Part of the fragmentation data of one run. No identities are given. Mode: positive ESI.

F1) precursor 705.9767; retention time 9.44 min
122.064	0.128
133.087	0.136
135.138	0.178
144.081	0.175
184.074	0.222
226.946	0.119
261.217	0.114
272.213	0.117
276.153	0.147
290.168	0.119
343.082	0.164
347.252	0.117
353.284	0.158
378.326	0.117
419.243	0.153
420.230	0.253
457.321	0.125
475.293	0.147
563.516	0.139
565.501	0.119
571.326	0.114
680.049	0.122
689.667	0.122
696.676	0.114
697.471	0.133
697.984	0.114
703.515	0.144
705.981	1.000

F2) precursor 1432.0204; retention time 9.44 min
164.007	0.123
294.246	0.055
312.748	0.060
404.092	0.067
417.920	0.057
487.667	0.055
499.300	0.056
549.487	0.064
573.468	0.071
575.501	1.000
576.504	0.499
576.563	0.060
577.514	0.371
578.519	0.130
712.487	0.236
713.475	0.091
714.501	0.092
716.522	0.220
717.527	0.107
717.752	0.071
738.497	0.254
741.534	0.071
760.458	0.055
795.927	0.065
857.505	0.060
1427.979	0.072
1428.976	0.111
1429.996	0.087

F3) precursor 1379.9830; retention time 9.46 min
171.798	0.070
207.115	0.056
239.239	0.056
263.899	0.056
283.281	0.070
308.162	0.066
393.262	0.056
420.299	0.058
451.235	0.058
480.299	0.060
542.159	0.078
547.341	0.061
548.166	0.056
549.233	0.060
549.488	1.000
550.492	0.345
550.609	0.061
551.501	0.122
552.512	0.072
575.501	0.098
576.498	0.056
690.498	0.076
691.517	0.090
714.519	0.056
761.514	0.063
787.663	0.056
816.679	0.056
1375.238	0.070

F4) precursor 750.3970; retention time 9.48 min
693.348	0.053
709.380	1.000
710.383	0.417
711.381	0.448
712.382	0.133

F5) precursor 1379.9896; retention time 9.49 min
190.955	0.041
280.259	0.053
282.279	0.040
311.257	0.041
313.266	0.071
437.286	0.070
446.484	0.048
454.298	0.097
509.251	0.042
523.467	0.041
549.410	0.041
549.487	1.000
550.489	0.425
551.500	0.087
552.470	0.045
552.505	0.040
552.760	0.041
690.506	0.149
691.506	0.120
692.515	0.042
732.443	0.040
734.475	0.044
760.455	0.041
762.492	0.041
817.601	0.060
867.451	0.046
907.076	0.042
1379.989	0.078

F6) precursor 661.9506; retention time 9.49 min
102.065	0.170
134.122	0.163
139.073	0.180
157.094	0.194
177.116	0.208
186.108	0.152
193.194	0.152
232.134	0.177
243.158	0.194
254.250	0.180
256.979	0.187
265.161	0.156
285.250	0.163
408.272	0.180
419.248	0.190
516.316	0.173
523.468	1.000
523.618	0.170
524.477	0.682
527.229	0.183
551.329	0.221
598.397	0.166
621.180	0.177
649.784	0.159
654.459	0.232
659.399	0.170
659.473	0.460
661.960	0.803

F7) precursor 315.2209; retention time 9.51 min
138.146	0.439
175.060	0.459
186.055	0.684
187.193	0.459
189.090	0.470
202.086	0.357
285.072	0.480
296.339	1.000
297.168	0.378
313.206	0.592
313.243	0.439
313.355	0.571

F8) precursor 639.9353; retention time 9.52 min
102.075	0.845
133.087	0.718
155.103	0.648
219.173	0.831
231.059	0.817
232.899	0.648
241.127	0.563
254.139	0.803
298.683	0.915
320.181	0.704
322.046	0.620
336.761	0.605
358.272	0.704
410.840	0.577
419.260	0.788
449.137	0.704
450.271	0.620
488.845	0.633
505.307	0.620
509.327	0.592
571.426	0.592
593.583	0.563
623.041	0.648
631.448	0.620
631.921	0.648
637.533	1.000
637.643	0.563
637.968	0.620

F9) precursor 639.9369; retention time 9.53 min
110.108	0.221
123.007	0.211
124.080	0.207
133.086	0.305
177.112	0.282
199.099	0.249
231.097	0.263
241.120	0.221
283.275	0.272
287.864	0.207
298.160	0.235
307.174	0.272
334.199	0.207
358.280	0.221
358.766	0.240
377.309	0.221
391.017	0.277
392.305	0.268
408.271	0.235
451.271	0.249
504.405	0.211
527.334	0.225
601.458	0.291
631.426	0.394
632.428	0.244
637.459	0.216
638.386	0.441
639.943	1.000

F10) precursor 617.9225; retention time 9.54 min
109.049	0.537
133.085	0.671
155.180	0.537
156.990	0.598
165.189	0.573
173.081	0.561
232.128	0.500
271.078	0.561
277.000	0.488
277.159	0.732
320.687	0.610
336.758	0.720
373.223	0.549
376.081	0.561
377.224	0.866
378.295	0.707
380.784	0.732
399.160	0.610
412.169	0.512
466.283	0.537
472.781	0.537
573.464	0.488
607.431	0.561
614.439	0.549
615.331	0.524
615.438	1.000
615.572	0.610
615.965	0.634

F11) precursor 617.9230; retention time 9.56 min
117.088	0.490
137.095	0.500
144.076	0.539
173.081	0.490
227.952	0.471
265.165	0.559
290.226	0.451
297.316	0.549
312.301	0.500
317.701	0.569
341.014	0.441
402.307	0.578
430.750	0.432
457.223	0.569
483.769	0.441
494.316	0.520
554.380	0.441
602.054	0.432
606.931	1.000
606.965	0.451
609.434	0.500
609.919	0.922
610.416	0.441
614.903	0.490
615.454	0.461
615.508	0.569
615.663	0.578
617.931	0.883

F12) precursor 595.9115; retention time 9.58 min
117.093	0.480
177.110	0.530
210.115	0.540
221.139	0.730
232.124	0.510
241.136	0.460
253.945	0.480
254.729	0.400
295.189	0.440
340.220	0.400
355.791	0.490
374.369	0.430
385.369	0.440
469.382	0.490
496.698	0.470
509.049	0.450
525.272	0.680
551.310	0.410
562.854	0.500
584.932	0.400
585.431	0.720
587.408	0.540
587.903	1.000
588.412	0.560
588.904	0.480
593.253	0.460
593.445	0.410
593.623	0.400

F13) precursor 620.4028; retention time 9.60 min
94.962	0.024
109.099	0.025
126.131	0.023
131.068	0.028
133.086	0.043
166.086	0.026
177.112	0.061
188.102	0.022
210.112	0.023
232.124	0.024
253.285	0.029
279.194	0.022
287.179	0.023
319.683	0.024
336.760	0.030
338.666	0.027
355.146	0.023
419.704	0.022
483.280	0.024
555.383	0.026
593.084	0.022
609.433	0.025
609.930	0.063
610.429	0.037
617.930	0.233
618.433	0.290
618.545	0.024
620.411	1.000

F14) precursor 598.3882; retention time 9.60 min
144.080	0.069
177.112	0.072
178.117	0.061
199.124	0.064
210.115	0.064
226.096	0.071
254.144	0.084
259.954	0.061
260.156	0.068
305.252	0.065
330.807	0.060
380.295	0.076
380.784	0.069
395.424	0.068
461.761	0.083
499.963	0.076
530.111	0.071
563.421	0.075
587.399	0.143
587.910	0.174
588.408	0.065
588.909	0.079
595.307	0.107
595.383	0.232
595.919	0.243
596.377	0.126
596.415	0.338
598.396	1.000

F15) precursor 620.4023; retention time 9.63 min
111.116	0.028
131.071	0.025
144.076	0.032
188.104	0.027
279.197	0.026
314.238	0.024
358.770	0.028
377.218	0.023
435.231	0.027
461.274	0.028
465.764	0.028
483.290	0.027
490.946	0.029
513.364	0.025
517.289	0.040
554.863	0.042
573.326	0.025
577.412	0.026
609.419	0.056
609.920	0.031
610.435	0.031
613.350	0.027
617.356	0.023
617.934	0.214
618.318	0.038
618.433	0.238
618.847	0.032
620.408	1.000

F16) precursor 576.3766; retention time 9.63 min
127.921	0.066
146.089	0.051
151.083	0.055
199.169	0.054
221.133	0.055
224.117	0.061
254.132	0.062
265.171	0.050
269.168	0.053
283.258	0.053
295.223	0.060
298.315	0.050
327.205	0.058
332.706	0.054
349.181	0.063
358.771	0.061
375.718	0.050
386.372	0.053
417.746	0.055
439.258	0.056
510.833	0.063
527.280	0.064
565.395	0.062
565.910	0.085
573.900	0.134
574.404	0.222
574.509	0.054
576.382	1.000

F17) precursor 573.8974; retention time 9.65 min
135.090	0.450
145.074	0.405
161.131	0.374
173.131	0.420
177.115	0.374
178.120	0.420
221.142	0.344
232.132	0.389
254.142	0.473
257.244	0.366
265.158	0.389
276.160	0.351
287.186	0.351
314.245	0.389
355.281	0.374
358.273	0.481
408.722	0.351
439.248	0.366
447.170	0.374
523.270	0.351
526.238	0.374
547.007	0.351
553.743	0.382
565.384	0.718
570.326	0.405
571.374	0.351
571.495	0.351
573.897	1.000

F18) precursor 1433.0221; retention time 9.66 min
109.104	0.055
221.758	0.049
330.850	0.064
382.849	0.051
445.825	0.050
464.742	0.053
480.291	0.064
503.476	0.047
549.501	0.071
562.467	0.063
575.501	1.000
576.413	0.058
576.506	0.386
577.513	0.288
577.598	0.061
578.522	0.115
579.519	0.054
712.483	0.079
713.490	0.057
716.525	0.105
717.517	0.086
731.550	0.050
735.473	0.073
738.497	0.091
739.504	0.074
740.498	0.070
1189.433	0.046
1433.031	0.131

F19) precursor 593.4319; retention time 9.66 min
100.880	0.438
120.987	0.319
127.148	0.312
133.082	0.354
173.074	0.306
177.113	0.319
188.105	0.306
255.139	0.417
290.209	0.319
311.300	0.306
324.135	0.354
364.203	0.347
380.283	0.368
380.789	0.354
385.149	0.403
385.321	0.396
428.869	0.389
461.261	0.396
461.775	0.382
503.065	0.354
565.407	0.410
584.928	0.389
585.408	0.431
587.406	1.000
587.904	0.493
591.392	0.500
591.525	0.396
591.903	0.354

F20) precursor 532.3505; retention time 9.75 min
133.085	0.090
140.066	0.090
160.205	0.113
184.883	0.088
215.132	0.111
238.173	0.094
248.110	0.088
254.142	0.084
269.969	0.115
276.150	0.099
298.301	0.166
298.676	0.117
309.197	0.094
336.265	0.098
369.745	0.084
395.210	0.096
395.246	0.111
395.341	0.084
430.188	0.109
465.197	0.090
508.937	0.119
521.370	0.126
521.871	0.315
522.875	0.105
529.754	0.115
529.884	0.159
530.379	0.115
532.355	1.000

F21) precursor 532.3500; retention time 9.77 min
133.088	0.152
134.090	0.089
155.096	0.095
188.098	0.075
210.116	0.077
212.131	0.080
254.143	0.109
276.157	0.077
329.253	0.107
368.843	0.082
372.213	0.095
395.239	0.094
395.725	0.084
406.236	0.085
464.155	0.075
499.857	0.084
507.067	0.075
513.423	0.087
521.368	0.077
521.863	0.095
522.357	0.085
522.398	0.075
528.016	0.089
528.345	0.079
529.403	0.075
530.259	0.079
530.384	0.246
532.356	1.000

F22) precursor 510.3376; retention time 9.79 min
131.080	0.135
133.085	0.186
233.194	0.135
246.121	0.126
269.240	0.198
270.287	0.126
276.156	0.132
320.171	0.152
329.690	0.138
360.317	0.143
373.206	0.381
373.716	0.132
374.208	0.129
381.336	0.189
384.227	0.140
437.232	0.212
452.864	0.163
472.137	0.152
474.297	0.169
481.989	0.129
499.345	0.152
507.330	0.266
507.444	0.152
507.799	0.138
508.269	0.143
508.312	0.401
508.364	0.198
510.345	1.000

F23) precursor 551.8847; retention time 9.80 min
115.082	0.167
162.926	0.178
166.086	0.175
177.110	0.212
205.124	0.197
226.949	0.219
232.122	0.193
272.200	0.208
289.156	0.175
342.196	0.182
380.276	0.238
419.309	0.164
469.197	0.160
483.301	0.160
504.021	0.175
505.210	0.208
540.747	0.216
543.381	0.450
543.881	0.167
544.377	0.253
546.058	0.167
547.184	0.164
548.584	0.164
549.487	0.271
549.920	0.245
550.276	0.164
550.321	0.257
551.890	1.000

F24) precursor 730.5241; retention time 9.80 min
98.983	0.049
111.121	0.061
125.001	0.064
141.052	0.055
163.020	0.053
172.791	0.047
184.072	1.000
185.076	0.095
185.990	0.047
186.073	0.071
266.953	0.049
315.255	0.050
341.341	0.046
351.951	0.049
373.200	0.050
387.190	0.046
480.241	0.056
565.620	0.053
575.496	0.070
586.599	0.047
591.531	0.127
592.539	0.068
604.918	0.047
671.727	0.047
727.470	0.252
728.457	0.148
728.597	0.047
728.980	0.074

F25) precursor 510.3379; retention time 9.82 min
144.076	0.205
155.096	0.071
177.113	0.071
189.128	0.069
210.113	0.079
226.884	0.071
227.198	0.076
241.215	0.102
267.929	0.079
269.250	0.080
270.279	0.148
298.307	0.235
336.756	0.083
359.996	0.074
373.210	0.161
373.719	0.104
378.303	0.069
385.251	0.087
399.240	0.082
481.260	0.071
499.358	0.189
499.862	0.091
500.355	0.115
505.406	0.077
507.319	0.283
507.807	0.151
508.330	0.167
510.345	1.000

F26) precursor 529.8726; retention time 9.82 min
177.112	0.218
210.117	0.227
253.280	0.223
271.078	0.245
298.161	0.236
299.175	0.232
320.691	0.250
326.917	0.241
330.256	0.214
371.737	0.318
373.735	0.427
385.247	0.250
394.251	0.223
395.214	0.264
396.236	0.245
421.255	0.236
424.815	0.232
465.210	0.223
469.395	0.232
497.311	0.218
513.423	0.232
519.396	0.236
519.845	0.218
521.364	1.000
521.873	0.641
526.362	0.232
527.390	0.805
527.897	0.268

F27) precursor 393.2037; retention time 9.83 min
84.043	0.071
135.115	0.047
147.123	0.057
149.023	0.176
150.037	0.059
184.821	0.047
185.954	0.060
215.966	0.057
216.146	0.057
235.121	0.048
236.248	0.051
254.060	0.057
254.085	0.051
262.711	0.053
281.967	0.047
322.260	0.046
329.237	0.085
340.225	0.048
342.232	0.049
349.266	0.051
351.231	0.049
352.298	0.053
360.151	0.071
379.318	0.055
383.963	0.059
384.716	0.062
391.184	0.058
393.209	1.000

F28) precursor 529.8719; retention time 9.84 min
133.088	0.272
177.113	0.502
178.118	0.288
199.124	0.262
251.131	0.257
253.289	0.419
298.171	0.262
333.178	0.293
359.276	0.309
364.730	0.319
371.235	0.288
377.180	0.304
380.785	0.314
395.224	0.513
395.761	0.267
403.230	0.267
425.365	0.293
455.766	0.340
518.897	0.257
520.885	0.262
521.376	0.749
521.870	0.681
522.375	0.314
526.283	0.366
526.348	0.283
527.284	0.309
527.394	0.466
529.880	1.000

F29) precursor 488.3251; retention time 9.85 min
141.165	0.067
149.021	0.082
152.115	0.067
166.088	0.074
177.121	0.065
199.113	0.091
207.024	0.070
210.116	0.067
253.293	0.073
254.184	0.062
297.066	0.074
300.185	0.062
326.266	0.065
327.238	0.087
336.758	0.067
338.154	0.081
351.201	0.099
352.900	0.070
395.741	0.076
427.247	0.070
433.463	0.067
444.251	0.071
477.344	0.111
477.848	0.070
485.289	0.179
485.802	0.073
486.378	0.109
488.330	1.000

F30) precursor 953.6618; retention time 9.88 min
226.946	0.087
229.146	0.106
244.164	0.135
259.169	0.089
359.147	0.117
365.103	0.111
375.213	0.087
385.235	0.100
465.193	0.100
483.406	0.093
517.823	0.091
520.380	0.087
520.457	0.080
524.587	0.091
539.397	0.089
553.472	0.089
576.489	0.087
605.320	0.087
615.589	0.080
618.523	0.132
628.233	0.104
705.459	0.089
735.479	0.080
746.556	0.087
782.568	0.085
949.705	0.152
951.554	0.091
953.674	1.000

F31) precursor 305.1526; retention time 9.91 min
71.075	0.045
135.000	0.033
135.118	0.033
148.041	0.041
152.802	0.041
158.119	0.037
192.943	0.033
197.980	0.036
217.104	0.055
226.992	0.034
253.876	0.041
256.266	0.035
286.169	0.041
303.102	0.123
303.150	0.038
305.157	1.000

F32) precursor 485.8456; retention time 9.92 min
77.910	0.472
110.003	0.396
111.118	0.425
127.133	0.396
131.005	0.415
140.143	0.387
166.091	0.528
171.015	0.443
188.103	0.453
232.132	1.000
275.090	0.509
298.161	0.434
301.161	0.406
320.174	0.387
340.217	0.472
343.175	0.538
349.276	0.415
351.203	0.717
351.701	0.415
363.201	0.425
377.967	0.396
411.240	0.472
412.169	0.425
475.355	0.425
477.337	0.783
477.839	0.434
483.323	0.406
484.316	0.396

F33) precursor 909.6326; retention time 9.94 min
146.976	0.083
184.070	0.071
226.950	0.076
265.136	0.074
265.956	0.083
291.234	0.069
338.975	0.071
387.069	0.078
411.067	0.072
413.200	0.083
427.256	0.083
471.303	0.080
488.187	0.078
572.555	0.078
573.475	0.074
576.509	0.161
586.653	0.092
690.547	0.087
703.570	0.083
716.528	0.074
760.567	0.091
761.485	0.091
896.675	0.069
905.710	0.109
906.814	0.071
907.681	0.098
907.836	0.069
909.645	1.000

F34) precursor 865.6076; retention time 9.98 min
120.990	0.346
122.097	0.418
160.934	0.373
231.290	0.427
265.133	0.346
266.966	0.382
274.160	0.427
337.164	0.364
349.161	0.364
353.158	0.418
370.381	0.373
413.273	0.346
456.271	0.373
474.297	0.509
495.388	0.528
509.126	0.364
594.239	0.391
702.061	0.545
734.474	1.000
760.489	0.491
761.495	0.373
796.535	0.364
802.443	0.446
831.636	0.436
861.361	0.400
861.668	0.391
862.512	0.828
862.682	0.482

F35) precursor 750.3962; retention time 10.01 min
413.265	0.048
693.346	0.040
709.379	1.000
710.385	0.383
711.380	0.499
712.383	0.171

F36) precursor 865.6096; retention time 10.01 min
177.115	0.090
183.053	0.074
195.063	0.074
244.261	0.065
263.089	0.071
286.011	0.083
299.182	0.067
338.344	0.074
373.162	0.079
458.841	0.071
471.264	0.071
587.481	0.071
661.472	0.072
704.534	0.065
716.953	0.069
724.485	0.074
728.776	0.065
734.517	0.065
739.418	0.088
760.484	0.140
777.378	0.069
819.156	0.072
824.398	0.065
862.436	0.067
862.564	0.076
862.722	0.079
863.763	0.076
865.620	1.000

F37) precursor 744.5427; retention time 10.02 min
149.135	0.097
164.004	0.157
184.074	0.123
185.078	0.083
185.227	0.081
200.218	0.093
205.195	0.079
231.940	0.102
294.284	0.092
306.296	0.078
308.284	0.093
350.213	0.081
385.235	0.097
421.451	0.095
440.384	0.085
470.940	0.090
475.962	0.092
482.185	0.083
575.505	0.092
578.513	0.102
600.509	0.116
603.537	0.162
617.521	0.095
653.309	0.107
709.385	1.000
741.445	0.178
741.521	0.262
744.545	0.128

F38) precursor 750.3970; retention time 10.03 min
709.380	1.000
710.383	0.500
711.380	0.575
712.380	0.251
713.384	0.044

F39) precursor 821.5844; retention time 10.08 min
63.041	0.070
97.105	0.071
215.161	0.088
226.949	0.065
229.993	0.082
237.182	0.071
240.062	0.064
259.201	0.063
353.225	0.068
417.278	0.079
431.344	0.070
481.294	0.071
497.248	0.070
575.495	0.074
757.358	0.074
757.509	0.067
760.480	0.186
761.488	0.074
762.497	0.115
764.491	0.079
784.673	0.071
817.638	0.118
818.421	0.068
818.541	0.191
818.634	0.065
819.542	0.083
819.607	0.065
821.597	1.000

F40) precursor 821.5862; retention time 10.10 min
135.122	0.105
219.205	0.078
226.946	0.081
258.996	0.094
303.070	0.070
343.200	0.073
386.665	0.076
429.257	0.078
446.909	0.071
462.891	0.068
467.186	0.079
480.404	0.089
496.335	0.068
575.502	0.123
576.507	0.109
578.526	0.079
687.881	0.068
746.229	0.083
760.483	0.162
764.956	0.084
786.614	0.088
817.630	0.102
818.392	0.086
818.539	0.220
818.657	0.102
819.433	0.076
819.507	0.136
821.594	1.000

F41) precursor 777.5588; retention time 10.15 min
133.087	0.062
186.078	0.091
293.059	0.063
303.173	0.070
311.717	0.078
335.262	0.081
345.082	0.065
379.208	0.062
385.234	0.073
388.329	0.066
413.261	0.135
441.302	0.103
549.648	0.059
577.530	0.091
599.424	0.085
603.220	0.068
603.543	0.057
637.421	0.057
671.297	0.060
698.625	0.070
709.367	0.060
721.385	0.063
773.483	0.097
773.612	0.059
774.480	0.082
774.610	0.063
774.682	0.075
777.569	1.000

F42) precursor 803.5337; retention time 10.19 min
109.101	0.086
139.989	0.100
157.124	0.098
182.146	0.092
184.074	0.141
185.990	0.096
231.930	0.098
250.178	0.106
285.108	0.086
299.194	0.086
302.151	0.106
331.232	0.102
413.203	0.092
413.268	1.000
414.272	0.133
415.271	0.088
430.925	0.098
525.364	0.131
555.380	0.094
563.499	0.212
615.334	0.122
719.375	0.090
733.544	0.090
734.470	0.280
735.472	0.122
754.477	0.102
761.549	0.090
795.901	0.153

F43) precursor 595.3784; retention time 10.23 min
133.089	0.091
158.997	0.102
173.085	0.077
173.137	0.079
174.100	0.085
186.093	0.081
202.172	0.087
216.917	0.112
244.119	0.081
297.330	0.116
327.223	0.073
327.339	0.081
379.132	0.098
389.225	0.075
479.328	0.104
513.152	0.096
523.302	0.085
523.562	0.102
525.298	0.098
548.077	0.073
575.400	0.100
579.474	0.075
592.125	0.108
592.386	0.081
592.464	0.081
593.353	0.056
593.502	0.104
595.382	1.000

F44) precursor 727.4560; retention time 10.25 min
110.109	0.074
153.052	0.076
171.135	0.088
175.133	0.070
184.072	0.217
222.129	0.072
223.763	0.076
301.106	0.084
322.990	0.104
337.101	0.076
357.114	0.098
369.366	0.110
372.912	0.110
385.173	0.088
411.297	0.088
422.878	0.078
450.982	0.078
471.277	0.082
520.925	0.104
556.898	0.074
591.527	0.110
638.638	0.072
683.561	0.080
685.432	0.201
686.452	0.125
723.611	0.086
725.400	0.090
727.461	1.000

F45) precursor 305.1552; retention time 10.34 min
52.015	0.055
129.981	0.076
150.034	0.065
172.034	0.070
187.823	0.107
232.226	0.084
256.078	0.062
257.871	0.062
267.142	0.081
269.898	0.066
280.096	0.090
301.151	0.057
302.129	0.084
303.106	0.194
303.176	0.057
305.158	1.000

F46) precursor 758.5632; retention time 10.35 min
111.077	0.041
124.123	0.050
147.989	0.042
153.932	0.045
167.980	0.108
173.083	0.048
184.073	1.000
185.073	0.096
185.986	0.058
328.228	0.048
413.204	0.100
414.208	0.084
441.238	0.046
478.228	0.067
506.261	0.089
712.372	0.044
713.386	0.144
714.391	0.110
715.386	0.048
717.438	0.046
755.456	0.049
755.500	0.069
756.547	0.072
758.568	0.196

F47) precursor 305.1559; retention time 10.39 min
75.095	0.055
161.101	0.052
213.124	0.090
236.993	0.064
244.050	0.060
264.088	0.057
274.935	0.055
296.305	0.055
303.098	0.108
303.144	0.071
303.178	0.068
305.155	1.000

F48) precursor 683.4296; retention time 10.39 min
85.947	0.084
135.001	0.080
140.871	0.080
149.136	0.091
164.014	0.090
211.208	0.075
225.042	0.095
261.102	0.121
270.977	0.090
305.156	0.088
309.943	0.086
341.136	0.080
417.917	0.090
465.215	0.080
519.164	0.080
547.474	0.121
607.386	0.104
615.499	0.076
650.413	0.093
651.865	0.088
673.165	0.076
679.476	0.093
680.448	0.082
681.377	0.108
681.423	0.198
681.524	0.099
681.674	0.082
683.435	1.000

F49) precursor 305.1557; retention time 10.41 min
90.865	0.076
153.819	0.065
200.067	0.063
231.160	0.058
258.069	0.050
260.000	0.066
303.135	0.180
303.182	0.065
305.156	1.000

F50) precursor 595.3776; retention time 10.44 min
131.980	0.069
162.080	0.075
173.083	0.082
195.247	0.079
218.053	0.067
218.959	0.075
243.117	0.067
303.993	0.066
312.313	0.072
313.221	0.082
316.324	0.067
324.950	0.090
327.346	0.074
328.936	0.075
340.358	0.085
341.364	0.070
388.865	0.104
451.397	0.066
456.830	0.075
483.992	0.079
487.198	0.072
523.158	0.096
526.294	0.103
537.338	0.079
550.036	0.069
574.360	0.070
593.390	0.168
595.380	1.000

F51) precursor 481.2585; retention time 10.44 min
123.116	0.083
135.119	0.076
221.140	0.096
228.136	0.101
232.124	0.092
259.946	0.074
270.974	0.072
271.250	0.067
272.973	0.069
275.236	0.069
293.149	0.079
305.090	0.081
305.838	0.069
306.165	0.090
311.294	0.065
333.993	0.065
345.232	0.081
367.130	0.072
397.148	0.074
407.204	0.096
409.177	0.079
411.172	0.078
411.729	0.072
441.293	0.206
478.438	0.081
479.368	0.085
479.420	0.092
481.263	1.000

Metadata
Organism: Pseudomonas
MS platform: maXis
Preparation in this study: Bacterial cultures extracted with ethyl acetate or methanol; LC-MS on a maXis qTOF.
Sample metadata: extract: ethyl acetate
Title: Pseudomonas Isolates HumanLung CF
